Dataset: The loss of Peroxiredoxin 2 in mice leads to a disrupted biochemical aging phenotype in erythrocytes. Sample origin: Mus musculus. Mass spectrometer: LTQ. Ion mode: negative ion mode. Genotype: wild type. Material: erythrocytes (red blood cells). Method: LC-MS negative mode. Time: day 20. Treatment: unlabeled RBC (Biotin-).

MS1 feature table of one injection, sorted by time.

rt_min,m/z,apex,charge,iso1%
5.59,848.4,4.1e3,-,-
5.60,842.2,1.1e4,-,-
5.60,879.0,7.1e3,-,-
5.60,553.3,3.7e3,-,-
5.60,680.1,3.4e3,-,-
5.60,140.1,2.9e3,-,-
5.60,401.6,1.6e4,-,-
5.60,177.2,1.2e4,-,-
5.60,439.5,1.2e4,-,-
5.60,883.2,1.1e4,-,-
5.60,261.3,1.1e4,-,-
5.60,693.5,9.6e3,-,-
5.60,763.5,8.4e3,-,-
5.60,610.3,8.1e3,-,-
5.60,628.3,7.7e3,-,-
5.60,432.3,6.4e3,-,-
5.60,386.9,6.3e3,-,-
5.60,853.6,3.9e3,-,-
5.61,181.1,1.5e4,-,-
5.61,483.5,1.5e4,-,-
5.61,724.0,1.3e4,-,-
5.61,484.5,1.3e4,-,-
5.61,573.9,1.2e4,-,-
5.61,903.2,1.2e4,-,-
5.61,652.6,1.2e4,1,47
5.61,239.2,1.2e4,-,-
5.61,574.6,1.2e4,-,-
5.61,857.0,1.2e4,-,-
5.61,863.5,1.2e4,-,-
5.61,376.4,8.4e3,-,-
5.61,811.2,7.5e3,-,-
5.61,454.5,6.1e3,-,-
5.61,968.8,4.3e3,-,-
5.61,966.9,2.7e3,-,-
5.62,180.1,1.5e4,-,-
5.62,745.6,1.5e4,-,-
5.62,482.9,1.5e4,-,-
5.62,487.3,1.2e4,-,-
5.62,128.1,1.2e4,-,-
5.62,678.5,1.1e4,-,-
5.62,890.4,1.0e4,-,-
5.62,412.2,9.4e3,-,-
5.62,696.5,8.5e3,-,-
5.62,910.5,8.4e3,-,-
5.62,504.4,5.1e3,-,-
5.62,132.3,1.3e4,-,-
5.62,438.3,1.2e4,-,-
5.62,414.3,1.2e4,-,-
5.62,371.3,8.9e3,-,-
5.62,748.6,8.7e3,-,-
5.63,526.3,1.1e4,-,-
5.63,818.7,1.0e4,-,-
5.63,203.1,9.0e3,-,-
5.63,744.6,8.7e3,-,-
5.63,354.7,7.9e3,-,-
5.63,224.5,7.3e3,-,-
5.63,616.6,7.2e3,-,-
5.63,108.4,6.9e3,-,-
5.63,356.1,5.7e3,-,-
5.64,249.5,1.4e4,-,-
5.64,303.4,1.3e4,-,-
5.64,663.5,1.2e4,-,-
5.64,270.8,1.2e4,-,-
5.64,837.3,1.1e4,-,-
5.64,691.7,1.0e4,-,-
5.64,884.5,9.4e3,-,-
5.64,388.4,9.4e3,-,-
5.64,292.4,5.7e3,-,-
5.64,695.2,4.9e3,-,-
5.64,228.3,1.5e4,-,-
5.64,343.4,1.4e4,-,-
5.64,787.4,1.3e4,-,-
5.64,564.4,1.2e4,-,-
5.64,478.4,1.0e4,-,-
5.64,518.4,8.8e3,-,-
5.64,302.2,8.4e3,-,-
5.64,765.4,6.6e3,-,-
5.64,156.2,5.6e3,-,-
5.64,909.6,5.4e3,-,-
5.64,689.2,3.2e3,-,-
5.65,747.6,1.1e4,-,-
5.65,821.5,9.2e3,-,-
5.65,845.4,7.5e3,-,-
5.65,433.5,6.1e3,-,-
5.65,712.4,5.5e3,-,-
5.65,619.5,4.3e3,-,-
5.65,750.7,3.3e3,-,-
5.66,443.0,1.4e4,-,-
5.66,375.2,1.2e4,-,-
5.66,226.3,1.1e4,-,-
5.66,793.3,7.8e3,-,-
5.66,604.1,7.3e3,-,-
5.66,763.7,7.0e3,-,-
5.66,870.3,6.3e3,-,-
5.66,193.2,6.1e3,-,-
5.66,919.7,4.8e3,-,-
5.66,505.1,4.5e3,-,-
5.66,708.9,4.0e3,-,-
5.66,212.2,1.3e4,-,-
5.66,666.1,1.3e4,-,-
5.66,538.7,1.2e4,-,-
5.66,464.4,1.0e4,-,-
5.66,353.1,9.2e3,-,-
5.66,360.5,8.2e3,-,-
5.66,595.2,7.7e3,-,-
5.66,474.5,7.3e3,-,-
5.66,273.2,7.0e3,-,-
5.66,806.6,6.8e3,-,-
5.66,202.3,6.3e3,-,-
5.66,274.1,5.6e3,-,-
5.66,852.5,5.1e3,-,-
5.66,684.7,4.4e3,-,-
5.66,324.5,4.4e3,-,-
5.66,850.5,4.2e3,-,-
5.66,140.4,3.5e3,-,-
5.67,222.2,1.4e4,-,-
5.67,650.8,9.4e3,-,-
5.67,818.5,7.5e3,1,73
5.67,397.4,7.1e3,-,-
5.67,366.5,7.1e3,-,-
5.67,410.7,7.0e3,-,-
5.67,386.3,6.5e3,-,-
5.67,456.3,6.0e3,-,-
5.67,752.6,5.7e3,-,-
5.67,548.2,1.2e4,1,47
5.67,326.4,1.2e4,-,-
5.67,371.7,8.9e3,-,-
5.67,400.1,7.7e3,-,-
5.67,623.0,6.0e3,-,-
5.68,786.6,1.5e4,-,-
5.68,441.4,1.1e4,-,-
5.68,452.2,1.1e4,-,-
5.68,355.0,1.0e4,-,-
5.68,746.6,9.8e3,-,-
5.68,903.7,9.0e3,-,-
5.68,830.1,8.0e3,-,-
5.68,394.5,7.3e3,-,-
5.68,663.8,6.6e3,-,-
5.68,596.3,4.7e3,-,-
5.69,664.8,1.3e4,-,-
5.69,847.2,1.3e4,-,-
5.69,495.6,1.2e4,-,-
5.69,621.6,1.2e4,-,-
5.69,425.4,8.5e3,-,-
5.69,341.4,7.5e3,-,-
5.69,304.4,4.5e3,-,-
5.69,194.3,3.9e3,-,-
5.69,384.7,3.5e3,-,-
5.70,862.6,1.2e4,-,-
5.70,666.9,1.1e4,-,-
5.70,391.2,9.5e3,-,-
5.70,369.2,8.1e3,-,-
5.70,357.0,7.8e3,-,-
5.70,693.5,7.7e3,-,-
5.70,709.5,7.6e3,-,-
5.70,512.3,6.8e3,-,-
5.70,721.6,4.6e3,-,-
5.70,582.7,4.6e3,-,-
5.70,711.4,4.5e3,-,-
5.70,765.2,4.3e3,-,-
5.70,327.3,1.1e4,-,-
5.70,244.2,1.1e4,-,-
5.70,396.6,9.0e3,-,-
5.70,580.0,6.6e3,-,-
5.70,653.3,6.6e3,-,-
5.70,817.6,6.0e3,-,-
5.70,265.3,5.3e3,-,-
5.70,457.2,5.1e3,-,-
5.70,288.6,4.3e3,-,-
5.70,769.8,3.3e3,-,-
5.70,531.6,2.7e3,-,-
5.71,804.3,1.2e4,-,-
5.71,805.5,1.1e4,-,-
5.71,424.4,1.0e4,-,-
5.71,887.6,1.0e4,-,-
5.71,100.3,8.9e3,-,-
5.71,502.3,8.2e3,-,-
5.71,622.7,7.6e3,-,-
5.71,387.0,6.7e3,-,-
5.71,217.2,5.9e3,-,-
5.71,555.7,5.4e3,-,-
5.71,708.2,4.6e3,-,-
5.71,723.5,4.0e3,-,-
5.72,838.5,1.4e4,-,-
5.72,505.7,1.0e4,-,-
5.72,471.4,1.0e4,-,-
5.72,483.1,9.3e3,-,-
5.72,570.1,7.7e3,1,49
5.72,813.5,6.8e3,-,-
5.72,610.8,6.6e3,-,-
5.72,826.4,6.5e3,-,-
5.72,694.6,5.6e3,-,-
5.72,776.3,5.4e3,-,-
5.72,370.4,4.4e3,-,-
5.72,692.6,4.3e3,-,-
5.72,272.3,3.9e3,-,-
5.72,252.5,1.5e4,-,-
5.72,628.4,1.4e4,-,-
5.72,660.7,1.3e4,-,-
5.72,843.2,1.2e4,-,-
